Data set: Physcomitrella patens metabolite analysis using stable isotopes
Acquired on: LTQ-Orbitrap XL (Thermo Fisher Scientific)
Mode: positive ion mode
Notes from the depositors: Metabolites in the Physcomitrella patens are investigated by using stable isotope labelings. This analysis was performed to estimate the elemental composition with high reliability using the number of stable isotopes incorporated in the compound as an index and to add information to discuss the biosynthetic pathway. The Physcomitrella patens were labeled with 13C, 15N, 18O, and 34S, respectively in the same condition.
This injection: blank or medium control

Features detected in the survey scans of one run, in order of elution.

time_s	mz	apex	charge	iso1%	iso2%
2616	409.263	4.3e3	-	-	-
2616	446.126	3.8e3	-	-	-
2619	281.248	1.5e4	-	-	-
2619	478.411	9.8e3	-	-	-
2619	371.156	6.2e3	-	-	-
2619	574.432	4.2e3	-	-	-
2621	532.484	6.1e3	-	-	-
2624	428.374	2.0e4	-	-	-
2624	540.286	1.3e4	-	-	-
2624	561.390	1.3e4	-	-	-
2624	776.537	1.1e4	2	72	-
2624	184.933	7.7e3	-	-	-
2624	408.329	7.2e3	-	-	-
2624	198.159	6.5e3	-	-	-
2624	330.290	5.4e3	-	-	-
2624	386.327	4.9e3	-	-	-
2624	323.240	4.8e3	-	-	-
2624	188.626	4.8e3	-	-	-
2624	188.640	4.7e3	-	-	-
2624	498.291	4.7e3	-	-	-
2624	516.353	4.6e3	-	-	-
2624	188.618	4.6e3	-	-	-
2624	188.630	4.6e3	-	-	-
2624	188.637	4.4e3	-	-	-
2624	576.411	4.2e3	-	-	-
2624	188.623	4.0e3	-	-	-
2624	188.648	4.0e3	-	-	-
2624	452.249	3.9e3	-	-	-
2624	188.612	3.9e3	-	-	-
2626	532.339	1.2e4	-	-	-
2626	532.371	9.5e3	-	-	-
2626	532.312	7.5e3	-	-	-
2626	532.333	6.8e3	-	-	-
2626	790.553	5.6e3	2	77	-
2626	548.307	4.3e3	-	-	-
2626	336.238	4.3e3	-	-	-
2629	354.319	1.4e4	-	-	-
2629	521.351	1.2e4	-	-	-
2629	732.225	5.0e3	-	-	-
2629	188.622	4.5e3	-	-	-
2629	344.243	4.5e3	-	-	-
2629	188.634	4.4e3	-	-	-
2629	188.627	4.3e3	-	-	-
2629	188.642	4.0e3	-	-	-
2631	560.387	3.6e4	-	-	-
2631	588.382	3.0e4	1	46	-
2631	605.445	1.4e4	-	-	-
2631	447.117	1.1e4	-	-	-
2631	417.332	7.4e3	-	-	-
2631	546.371	6.3e3	-	-	-
2631	263.164	5.3e3	-	-	-
2631	545.351	5.2e3	-	-	-
2631	616.406	4.8e3	-	-	-
2631	386.254	4.1e3	-	-	-
2631	509.279	4.1e3	-	-	-
2633	574.366	1.9e4	1	36	-
2633	633.440	7.0e3	-	-	-
2633	149.023	5.5e3	-	-	-
2633	378.212	4.4e3	-	-	-
2633	572.416	4.4e3	-	-	-
2633	530.333	4.0e3	-	-	-
2633	406.320	3.8e3	-	-	-
2636	279.159	2.2e4	-	-	-
2636	450.204	1.2e4	-	-	-
2636	167.034	5.4e3	-	-	-
2636	360.275	4.7e3	-	-	-
2636	512.307	4.0e3	-	-	-
2638	606.449	4.9e3	-	-	-
2638	666.406	4.2e3	-	-	-
2638	184.003	4.1e3	-	-	-
2638	658.489	4.0e3	-	-	-
2641	286.238	2.4e4	-	-	-
2641	343.332	6.7e3	-	-	-
2641	342.254	4.4e3	-	-	-
2643	339.301	9.1e3	-	-	-
2643	112.018	7.2e3	-	-	-
2643	186.930	5.2e3	-	-	-
2643	268.227	4.9e3	-	-	-
2643	400.306	4.7e3	-	-	-
2643	606.422	4.4e3	-	-	-
2643	188.645	4.3e3	-	-	-
2643	1026.321	4.2e3	-	-	-
2643	282.251	3.9e3	-	-	-
2646	372.311	9.5e3	-	-	-
2646	580.333	4.6e3	-	-	-
2646	464.359	3.9e3	-	-	-
2648	446.119	1.7e4	-	-	-
2648	280.264	7.4e3	-	-	-
2648	532.484	6.6e3	-	-	-
2648	550.395	4.4e3	-	-	-
2651	414.228	1.0e4	-	-	-
2653	754.524	8.7e3	-	-	-
2653	662.411	6.0e3	-	-	-
2653	636.359	4.1e3	-	-	-
2656	481.156	1.4e4	-	-	-
2656	465.332	9.6e3	-	-	-
2656	403.135	5.8e3	-	-	-
2656	662.448	4.6e3	-	-	-
2656	235.169	4.4e3	-	-	-
2656	522.291	4.4e3	-	-	-
2656	228.196	4.2e3	-	-	-
2658	400.379	3.5e4	-	-	-
2658	357.278	2.7e4	1	18	-
2658	315.196	7.2e3	-	-	-
2658	251.185	4.8e3	-	-	-
2658	430.353	4.2e3	-	-	-
2660	361.306	1.9e4	-	-	-
2660	558.364	4.7e3	-	-	-
2660	479.305	4.3e3	-	-	-
2663	360.363	1.8e4	-	-	-
2663	360.253	9.3e3	-	-	-
2663	745.566	4.7e3	-	-	-
2663	330.290	4.3e3	-	-	-
2663	449.294	4.1e3	-	-	-
2666	386.290	2.6e4	-	-	-
2666	431.348	2.0e4	1	25	-
2666	576.338	7.9e3	-	-	-
2666	263.164	5.5e3	-	-	-
2668	592.333	4.1e3	-	-	-
2668	392.374	4.0e3	-	-	-
2668	458.311	4.0e3	-	-	-
2671	584.215	6.8e3	-	-	-
2671	769.041	5.5e3	-	-	-
2671	474.270	4.9e3	-	-	-
2671	522.364	4.6e3	-	-	-
2671	436.342	4.3e3	-	-	-
2671	448.382	4.1e3	-	-	-
2671	648.432	3.9e3	-	-	-
2673	404.301	3.5e4	1	19	-
2673	376.233	1.5e4	-	-	-
2673	255.232	9.3e3	-	-	-
2673	449.359	8.1e3	-	-	-
2673	288.253	7.9e3	-	-	-
2673	755.026	5.8e3	-	-	-
2673	465.289	4.9e3	-	-	-
2673	523.331	4.6e3	-	-	-
2673	460.364	4.4e3	-	-	-
2673	606.421	4.4e3	-	-	-
2673	360.275	4.1e3	-	-	-
2673	409.263	4.1e3	-	-	-
2673	684.258	3.9e3	-	-	-
2673	568.530	3.9e3	-	-	-
2676	444.332	1.3e4	-	-	-
2676	482.154	1.1e4	-	-	-
2676	489.390	9.5e3	-	-	-
2676	616.406	7.9e3	-	-	-
2676	395.363	7.2e3	-	-	-
2676	595.154	7.2e3	-	-	-
2676	506.369	5.0e3	-	-	-
2676	340.285	3.9e3	-	-	-
2678	744.562	8.6e3	-	-	-
2678	630.494	5.4e3	-	-	-
2678	418.316	5.2e3	-	-	-
2678	678.406	4.9e3	-	-	-
2678	346.259	4.8e3	-	-	-
2678	743.192	4.1e3	-	-	-
2681	516.354	6.0e3	-	-	-
2681	562.432	4.1e3	-	-	-
2683	733.012	6.8e3	-	-	-
2683	468.317	4.9e3	-	-	-
2683	504.281	4.4e3	-	-	-
2686	636.359	4.3e3	-	-	-
2691	353.145	9.3e3	-	-	-
2691	522.437	6.3e3	-	-	-
2691	494.405	6.2e3	-	-	-
2691	464.301	6.0e3	-	-	-
2691	430.353	4.8e3	-	-	-
2691	330.228	4.8e3	-	-	-
2691	580.333	4.3e3	-	-	-
2691	510.328	4.2e3	-	-	-
2691	710.433	4.1e3	-	-	-
2691	514.323	4.1e3	-	-	-
2691	925.271	4.0e3	-	-	-
2694	430.280	8.1e3	-	-	-
2694	732.511	7.1e3	-	-	-
2694	700.600	5.1e3	-	-	-
2694	606.385	4.9e3	-	-	-
2694	113.132	4.8e3	-	-	-
2694	456.281	4.0e3	-	-	-
2696	746.526	5.3e3	-	-	-
2696	388.324	4.4e3	-	-	-
2699	400.342	5.2e3	-	-	-
2699	500.307	4.9e3	-	-	-
2699	656.510	4.5e3	-	-	-
2699	491.377	4.2e3	-	-	-
2699	452.249	4.0e3	-	-	-
2701	544.349	4.4e3	-	-	-
2704	431.348	8.7e3	-	-	-
2704	646.380	4.7e3	-	-	-
2707	347.291	2.6e4	-	-	-
2707	468.390	2.6e4	1	23	-
2707	386.290	6.4e3	-	-	-
2707	638.411	4.8e3	-	-	-
2707	548.416	4.6e3	-	-	-
2709	423.332	2.0e4	-	-	-
2709	480.317	1.5e4	-	-	-
2709	270.243	9.8e3	-	-	-
2709	494.333	8.0e3	-	-	-
2709	486.343	4.6e3	-	-	-
2709	343.207	4.2e3	-	-	-
